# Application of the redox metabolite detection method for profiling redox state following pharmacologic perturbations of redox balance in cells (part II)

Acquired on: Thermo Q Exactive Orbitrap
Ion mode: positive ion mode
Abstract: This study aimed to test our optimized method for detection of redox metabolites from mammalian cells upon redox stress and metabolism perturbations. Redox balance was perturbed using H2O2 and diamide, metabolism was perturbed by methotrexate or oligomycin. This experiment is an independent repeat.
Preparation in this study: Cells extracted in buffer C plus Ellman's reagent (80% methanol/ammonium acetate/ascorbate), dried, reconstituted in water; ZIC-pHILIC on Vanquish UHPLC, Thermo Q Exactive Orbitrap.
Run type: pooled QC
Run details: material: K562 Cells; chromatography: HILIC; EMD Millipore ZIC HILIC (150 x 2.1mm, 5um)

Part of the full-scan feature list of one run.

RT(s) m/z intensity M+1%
258 418.998 6.4e4 -
258 91.054 6.4e4 -
258 220.205 6.3e4 -
258 186.076 6.1e4 -
258 445.035 5.4e4 -
258 170.081 5.0e4 -
258 147.080 4.2e4 -
258 169.133 4.0e4 -
260 475.952 1.3e5 -
260 421.334 1.2e5 -
260 537.165 1.1e5 -
260 246.113 1.1e5 -
260 830.901 8.0e4 -
260 706.535 7.4e4 -
260 526.431 7.3e4 -
260 444.331 6.9e4 -
260 733.554 6.8e4 -
260 212.143 6.6e4 -
260 307.110 6.3e4 -
260 212.084 6.3e4 -
260 708.486 5.7e4 -
260 211.199 5.3e4 -
260 174.112 4.8e4 -
260 101.060 4.5e4 -
260 394.015 4.0e4 -
260 90.768 3.7e4 -
262 293.206 1.8e5 -
262 418.937 1.3e5 -
262 874.898 1.2e5 -
262 290.122 1.1e5 -
262 488.357 1.1e5 -
262 158.096 9.2e4 -
262 438.378 8.6e4 -
262 90.659 8.6e4 -
262 567.083 7.9e4 -
262 500.042 7.0e4 -
262 98.024 6.2e4 -
262 256.175 6.1e4 -
262 369.149 6.1e4 -
262 173.201 5.2e4 -
262 289.273 5.1e4 -
262 139.112 4.9e4 -
262 429.277 4.8e4 -
262 290.268 4.6e4 -
264 227.084 1.8e5 -
264 398.173 1.8e5 -
264 267.076 1.5e5 -
264 265.174 1.4e5 -
264 496.938 1.3e5 -
264 212.212 7.1e4 -
264 415.211 7.1e4 -
264 152.056 6.7e4 -
264 350.326 6.3e4 -
264 734.567 6.1e4 -
264 125.084 5.7e4 -
264 198.112 5.0e4 -
264 357.282 4.8e4 -
264 611.183 4.7e4 -
264 273.253 4.6e4 -
264 128.070 4.2e4 -
266 83.060 1.6e5 -
266 839.912 9.1e4 -
266 474.009 8.7e4 -
266 180.076 6.4e4 -
266 450.932 5.9e4 -
266 326.145 4.8e4 -
266 206.066 4.3e4 -
266 256.263 3.7e4 -
268 398.976 1.2e5 -
268 708.512 6.6e4 -
268 285.180 6.5e4 -
268 138.066 6.4e4 -
268 207.159 6.3e4 -
268 488.299 5.6e4 -
268 75.093 5.1e4 -
268 136.112 3.3e4 -
271 199.169 1.4e5 -
271 312.227 1.3e5 -
271 215.139 1.3e5 -
271 166.072 1.2e5 -
271 144.138 1.1e5 -
271 399.249 1.1e5 -
271 532.020 1.1e5 -
271 664.461 1.0e5 -
271 432.387 7.3e4 -
271 149.117 7.3e4 -
271 212.106 6.5e4 -
271 183.149 6.0e4 -
271 171.099 5.1e4 -
271 410.185 4.9e4 -
271 310.310 4.1e4 -
271 242.284 3.9e4 -
271 710.590 3.4e4 -
273 466.174 1.4e5 -
273 74.099 1.0e5 -
273 257.152 8.5e4 -
273 136.048 8.0e4 -
273 391.072 5.3e4 -
273 290.268 4.9e4 -
273 153.091 4.2e4 -
